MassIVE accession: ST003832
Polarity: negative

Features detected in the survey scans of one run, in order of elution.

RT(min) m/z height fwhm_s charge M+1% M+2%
4.55 186.041 5.2e4 39 - - -
4.55 480.081 5.1e4 21 - - -
4.55 346.542 4.5e4 18 - - -
4.57 407.101 1.0e5 50 - - -
4.57 205.160 7.7e4 24 - - -
4.57 795.149 6.7e4 25 - - -
4.57 188.021 4.5e4 9 - - -
4.60 72.993 2.1e5 109 - - -
4.60 182.991 1.2e5 43 - - -
4.60 621.077 5.5e4 34 - - -
4.60 119.035 4.2e4 10 - - -
4.62 549.090 9.9e4 39 1 19 -
4.62 409.045 1.4e5 37 - - -
4.62 436.055 1.3e5 40 - - -
4.62 228.052 1.2e5 18 - - -
4.62 469.119 9.3e4 39 - - -
4.62 418.081 6.7e4 40 - - -
4.62 915.191 6.0e4 6 - - -
4.62 446.076 6.0e4 33 - - -
4.62 146.927 5.1e4 6 - - -
4.62 366.058 5.1e4 21 - - -
4.62 250.145 4.3e4 7 - - -
4.62 380.977 4.3e4 10 - - -
4.62 159.030 4.2e4 7 - - -
4.62 439.055 4.2e4 10 - - -
4.65 145.010 6.7e4 18 - - -
4.65 156.031 5.9e4 16 - - -
4.65 146.025 5.7e4 21 - - -
4.65 742.543 5.5e4 15 - - -
4.65 267.029 4.4e4 4 - - -
4.67 432.119 1.2e5 55 - - -
4.67 411.085 2.6e5 55 - - -
4.67 88.988 1.1e5 7 - - -
4.67 221.020 1.1e5 32 - - -
4.67 137.941 8.5e4 72 - - -
4.67 116.985 8.5e4 24 - - -
4.69 277.145 4.4e4 31 - - -
4.70 381.032 3.2e5 43 1 19 -
4.70 408.097 3.0e5 55 - - -
4.70 365.054 2.9e5 47 - - -
